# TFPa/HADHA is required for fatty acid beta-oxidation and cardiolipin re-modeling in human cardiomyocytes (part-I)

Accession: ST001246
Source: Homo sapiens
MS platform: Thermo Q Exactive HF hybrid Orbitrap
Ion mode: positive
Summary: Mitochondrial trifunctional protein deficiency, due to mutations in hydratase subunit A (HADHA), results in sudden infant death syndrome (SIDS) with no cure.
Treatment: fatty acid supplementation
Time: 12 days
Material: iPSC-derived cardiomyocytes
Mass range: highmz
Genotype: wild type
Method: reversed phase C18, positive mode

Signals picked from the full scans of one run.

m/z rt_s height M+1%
1334.0825 371 1.8e5 88
1312.1101 371 1.1e5 80
1882.4000 371 6.5e4 73
1512.6101 371 6.3e4 105
1342.0979 371 5.6e4 78
1886.3957 371 5.3e4 -
1553.0687 371 1.3e5 -
1349.8093 371 1.0e5 83
1890.3951 371 8.3e4 -
1962.3739 371 6.2e4 -
1874.3889 371 5.7e4 116
1616.1864 371 5.3e4 -
1320.1183 371 5.1e4 -
1560.1929 372 1.8e5 110
1545.5927 372 6.6e4 -
1548.5980 372 6.0e4 -
1470.1201 372 5.4e4 -
1871.8970 372 3.8e4 -
1887.8985 372 2.9e5 77
1515.6161 372 2.1e5 -
1463.1219 372 1.1e5 54
1534.6046 372 1.0e5 -
1293.8420 372 8.2e4 90
1503.6180 372 6.6e4 78
1882.9002 372 6.5e4 126
1545.2098 372 6.4e4 -
1969.3672 372 4.5e4 74
1484.1038 372 4.5e4 78
1556.5786 373 4.4e4 -
1518.6174 373 3.4e5 73
1895.9005 373 3.3e5 72
1895.4011 373 2.9e5 99
1525.6079 373 2.2e5 100
1522.6181 373 1.9e5 82
1880.4075 373 1.7e5 133
1537.5967 373 1.6e5 83
1552.0686 373 1.2e5 -
1952.3860 373 7.2e4 83
1511.6158 373 6.5e4 -
1566.5846 373 4.9e4 -
1892.9036 373 2.8e5 51
1514.6155 373 2.8e5 -
1529.6081 373 2.7e5 140
1887.3977 373 2.6e5 109
1577.2610 373 1.8e5 89
1922.3729 373 1.8e5 76
1533.6074 373 1.5e5 102
1940.8805 373 1.3e5 68
1876.4044 373 1.2e5 161
1932.8800 373 1.2e5 92
1547.5978 373 1.2e5 -
1884.4107 373 1.1e5 140
1462.1221 373 1.0e5 -
1594.2181 373 1.0e5 76
1586.2106 373 1.0e5 124
1546.2318 373 9.9e4 45
1497.1503 373 9.1e4 -
1933.3856 373 9.0e4 117
1945.3728 373 7.9e4 77
1507.6236 373 7.5e4 80
1958.8763 373 7.0e4 -
1585.2615 373 6.0e4 -
1972.3742 373 5.9e4 52
1492.3527 373 5.6e4 -
1968.3499 373 5.0e4 -
1575.6049 373 4.6e4 -
1950.3670 373 4.5e4 -
1608.1974 373 4.0e4 125
1544.5979 374 1.1e5 -
1963.8584 374 6.7e4 -
1962.8854 374 5.4e4 -
1577.5879 374 4.9e4 -
1979.3572 374 4.3e4 -
1976.3559 374 4.3e4 90
1562.5908 374 4.0e4 -
1365.8627 374 3.5e4 -
1566.0756 374 2.3e5 93
1536.6031 374 1.5e5 -
1599.2460 374 1.2e5 103
1936.3858 374 1.0e5 109
1935.8807 374 9.6e4 113
1549.6007 374 8.0e4 110
1560.5891 374 7.7e4 -
1558.5874 374 7.5e4 -
1949.4170 374 7.2e4 -
1964.9017 374 6.5e4 -
1975.8550 374 6.5e4 -
1959.3900 374 5.7e4 -
1954.3810 374 5.5e4 75
1965.8660 374 5.4e4 71
1964.3756 374 5.0e4 120
1989.8637 374 4.0e4 -
1593.5701 374 3.7e4 -
1992.3588 374 3.6e4 -
1562.1018 375 2.3e5 103
1385.8660 375 1.4e5 65
1930.4026 375 9.3e4 122
1553.6032 375 9.1e4 -
1546.6095 375 8.0e4 -
1555.1051 375 6.7e4 107
1973.8732 375 6.4e4 -
1956.8918 375 6.4e4 105
1956.3888 375 6.2e4 77
1559.6157 375 6.0e4 -
1576.1679 375 5.8e4 -
1958.4199 375 5.6e4 -
1970.8806 375 5.5e4 84
1580.5686 375 5.5e4 -
1616.0376 375 5.1e4 74
1565.5886 375 5.0e4 -
1621.2265 375 4.9e4 93
1960.3606 375 4.7e4 145
1569.5750 375 4.6e4 -
1563.6334 375 4.5e4 -
1607.2410 375 4.3e4 -
1574.6081 375 4.2e4 -
1974.9079 375 4.1e4 -
1978.8670 375 3.8e4 118
1985.8750 375 3.8e4 -
1383.0402 375 3.6e4 -
1983.8824 375 3.4e4 -
1584.0853 375 1.2e5 106
1608.0951 375 5.9e4 93
1564.6088 375 4.9e4 -
1617.1897 375 4.4e4 -
1954.9130 375 4.2e4 -
1577.0642 375 3.5e4 -
1570.1071 375 1.6e5 106
1208.0004 375 1.4e5 96
1361.0989 375 6.9e4 84
1644.0412 375 3.5e4 -
1624.0343 375 3.5e4 105
1571.6044 375 3.5e4 -
1592.0869 376 1.4e5 88
1579.1349 376 7.6e4 -
1207.0565 376 6.0e4 46
1577.1692 376 4.3e4 -
1292.8706 377 6.0e4 -
1234.0149 378 5.8e4 94
1233.0730 378 3.7e4 56
1291.8651 378 8.7e4 -
1425.7298 378 3.7e4 93
1247.8382 379 1.7e5 71
1367.7716 379 1.1e5 83
1260.0346 379 1.1e5 87
1303.7967 379 8.0e4 80
1310.3142 379 3.9e4 -
1249.8460 379 4.6e4 47
1711.1000 380 3.8e4 -
1389.1270 380 1.8e5 -
1391.1339 380 7.6e4 31
1413.1271 380 5.0e4 73
1700.1011 380 3.9e4 85
1690.1062 380 3.6e4 -
1456.9753 380 3.8e4 169
1390.1306 380 1.5e5 -
1446.4859 380 7.3e4 87
1434.9923 380 4.6e4 107
1688.0895 381 4.9e4 -
1520.2355 381 4.8e4 79
1658.0946 381 3.9e4 -
1628.6259 381 3.7e4 291
1572.1707 381 2.5e5 94
1526.1583 381 1.4e5 98
1596.1387 381 1.1e5 95
1620.1163 381 1.1e5 88
1548.1410 381 1.0e5 84
1577.6603 381 1.0e5 -
1496.2387 381 1.0e5 85
1565.1731 381 7.3e4 153
1599.6375 381 6.9e4 111
1619.1140 381 6.3e4 -
1904.3873 381 5.7e4 112
1613.6320 381 5.3e4 66
1435.4947 381 5.3e4 94
1644.1136 381 5.1e4 111
1956.4451 381 4.9e4 120
1961.4609 381 4.7e4 -
1445.9834 381 4.6e4 -
1633.1219 381 4.5e4 -
1986.9308 381 4.4e4 128
1596.6348 381 4.3e4 248
1617.6320 381 4.3e4 -
1652.0924 381 4.1e4 79
1588.2639 381 4.1e4 120
1655.6013 381 4.1e4 -
1662.0891 381 3.9e4 84
1609.1301 381 3.7e4 98
1607.1474 382 1.5e5 -
1571.1397 382 9.9e4 -
1566.6710 382 9.0e4 132
1664.2078 382 6.8e4 101
1617.1090 382 5.0e4 160
1954.9439 382 4.6e4 108
1226.3393 382 4.4e4 62
1575.6551 382 4.2e4 109
1644.6068 382 4.0e4 141
1604.6381 382 1.3e5 80
1993.9254 382 6.9e4 147
1569.1436 382 5.6e4 129
1571.6633 382 5.5e4 88
1538.1712 382 5.3e4 49
1641.0859 382 4.2e4 159
1598.6300 382 3.9e4 -
1611.6407 382 3.6e4 139
1536.1658 382 3.0e5 -
1620.2297 382 2.6e5 98
1642.2120 382 2.0e5 104
1598.1344 382 1.6e5 110
1578.6620 382 9.6e4 71
1685.0818 382 9.6e4 -
1936.3514 382 9.5e4 -
1916.3821 382 9.0e4 39
1559.1540 382 8.2e4 -
1555.2230 382 7.9e4 -
1622.1262 382 7.7e4 57
1615.1136 382 7.5e4 -
1616.6298 382 7.2e4 -
1590.6530 382 7.1e4 119
1938.3590 382 6.2e4 -
1502.1922 382 5.9e4 101
1961.9568 382 5.7e4 110
1643.1082 382 5.0e4 -
1955.4453 382 5.0e4 92
1587.6396 382 5.0e4 175
1524.1708 382 4.9e4 101
1962.4623 382 4.8e4 130
1986.4359 382 4.4e4 91
1627.6162 382 4.3e4 84
1254.8175 382 4.3e4 79
1634.1149 382 4.2e4 -
1655.0984 382 3.9e4 143
1702.1019 382 3.9e4 82
1623.6661 382 3.6e4 141
1646.1346 382 3.6e4 -
1637.0871 382 3.5e4 95
1582.6563 382 1.7e5 72
1613.1218 382 4.3e4 -
1958.9471 382 4.1e4 170
1760.2519 382 3.6e4 -
1953.9410 382 3.6e4 -
1656.6030 382 3.6e4 116
1509.1432 382 3.6e4 71
1226.8388 382 3.5e4 -
1603.6308 383 4.2e4 -
1556.1379 383 2.9e5 95
1628.1248 383 2.3e5 -
1579.1159 383 1.6e5 70
1570.1370 383 1.3e5 -
1537.1695 383 1.2e5 -
1914.3739 383 1.2e5 113
1937.3567 383 1.1e5 -
1592.1225 383 9.1e4 149
1615.6280 383 8.5e4 -
1616.1131 383 8.1e4 -
1608.1561 383 6.9e4 -
1958.3241 383 6.8e4 138
1888.3577 383 6.2e4 119
1570.6537 383 6.0e4 -
1592.6341 383 5.9e4 229
1626.6168 383 5.7e4 -
1910.3366 383 5.4e4 97
1614.0931 383 5.2e4 -
1225.3363 383 5.0e4 121
1212.3345 383 3.9e4 78
1645.6149 383 3.7e4 -
1999.4132 383 3.5e4 -
1601.1004 383 1.3e5 81
1684.0788 383 9.0e4 -
1345.1505 383 8.5e4 81
1687.0877 383 6.6e4 -
1992.9250 383 6.1e4 -
1587.1772 383 5.8e4 -
1642.6078 383 4.6e4 72
1228.0147 383 4.1e4 98
1679.0649 383 4.1e4 87
1367.1335 383 3.7e4 79
1659.0717 383 3.6e4 -
1932.3082 383 4.2e4 134
1636.0871 384 3.7e4 -
1672.0562 384 3.5e4 -
1361.8655 384 3.5e5 71
1335.8518 384 1.6e5 71
1214.7282 384 6.3e4 78
1339.8846 384 6.1e4 71
1206.0739 384 3.7e4 -
1207.0776 385 3.7e4 -
1474.0612 388 5.7e4 94
1430.0980 388 5.5e4 81
1408.1161 388 4.9e4 88
1452.0795 388 4.7e4 87
1552.1062 388 6.4e4 86
1508.1427 388 6.1e4 -
1530.1235 388 5.8e4 86
1554.1170 389 4.2e4 59
1500.0765 389 1.2e5 82
1456.1132 389 1.1e5 89
1478.0944 389 9.4e4 96
1578.1236 389 6.1e4 87
1556.1412 390 5.9e4 -
1373.8697 390 4.3e4 -
1557.1513 390 7.3e4 77
1480.2060 390 5.0e4 101
1210.8624 390 3.8e4 52
1347.8530 390 2.0e5 79
1504.1070 390 1.9e5 99
1526.0901 390 1.6e5 95
1434.1311 390 1.4e5 89
1512.1777 390 1.3e5 71
1646.1804 390 8.1e4 -
1532.1354 390 5.4e4 103
1509.1486 390 5.2e4 -
1655.1262 390 4.0e4 -
1594.1181 390 3.8e4 76
1705.1334 390 3.6e4 -
1617.6869 390 3.5e4 -
1482.1256 391 2.9e5 93
1663.3526 391 1.9e5 113
1240.4205 391 1.1e5 106
1524.1820 391 7.0e4 98
1270.4011 391 5.8e4 82
1640.2567 391 5.3e4 -
1557.6724 391 4.9e4 172
1545.6689 391 4.3e4 131
1565.7371 391 2.8e5 58
1587.7319 391 1.7e5 84
1379.8766 391 1.2e5 67
1569.6877 391 6.5e4 -
1930.5114 391 6.2e4 67
1953.0011 391 5.7e4 118
1584.1973 391 5.6e4 137
1580.1663 391 5.2e4 -
1325.8709 391 5.1e4 82
1534.6730 391 4.7e4 271
1950.4748 391 4.2e4 -
1568.6815 391 3.7e4 -
1272.4145 391 3.6e4 -
1559.6886 391 3.6e4 134
1550.1451 392 1.8e5 89
1600.7480 392 1.8e5 62
1211.4426 392 1.7e5 139
1572.1245 392 9.6e4 93
1621.7233 392 9.2e4 90
1976.0125 392 8.0e4 59
1975.5149 392 7.6e4 82
1573.7217 392 7.5e4 125
1941.5220 392 6.5e4 85
1200.4458 392 6.0e4 162
1208.4317 392 5.8e4 182
1931.0175 392 5.6e4 -
1585.7173 392 5.1e4 -
1559.1744 392 4.9e4 97
1285.4986 392 4.4e4 -
1561.7116 392 4.3e4 137
1596.8026 392 2.8e5 24
1617.7921 392 2.5e5 196
1231.5151 392 2.0e5 77
1270.9840 392 2.0e5 158
1807.3967 392 1.9e5 100
1611.7386 392 1.7e5 -
1707.3105 392 1.6e5 -
1983.0698 392 1.6e5 98
1563.7211 392 1.5e5 130
1610.2281 392 1.5e5 130
1994.5748 392 1.4e5 79
1599.2455 392 1.4e5 171
1552.7306 392 1.3e5 85
1553.2370 392 1.3e5 61
1627.4784 392 1.2e5 -
1644.7566 392 1.1e5 56
1981.0505 392 1.0e5 -
1677.8349 392 1.0e5 121
1510.1558 392 9.4e4 106
1632.3015 392 8.9e4 -
1645.2664 392 8.7e4 -
1981.5647 392 8.5e4 129
1952.5126 392 8.1e4 83
1486.1616 392 8.1e4 101
1961.0805 392 7.8e4 -
1961.5697 392 7.4e4 -
1574.2345 392 7.0e4 135
1276.9563 392 6.6e4 104
1436.1402 392 6.5e4 76
1302.4738 392 6.2e4 -
1942.0029 392 6.1e4 75
1579.7510 392 5.7e4 -
1963.5045 392 5.6e4 125
1939.5001 392 5.0e4 -
1991.0347 392 5.0e4 140
1603.7593 392 4.7e4 -
1237.9090 392 4.4e4 115
1958.0489 392 4.4e4 189
1919.4951 392 4.0e4 -
1216.4086 392 3.9e4 135
1676.7399 392 3.7e4 -
1648.8518 393 3.5e5 79
1637.3451 393 3.4e5 100
1637.8543 393 2.7e5 126
1583.2956 393 2.4e5 54
1640.8044 393 2.3e5 156
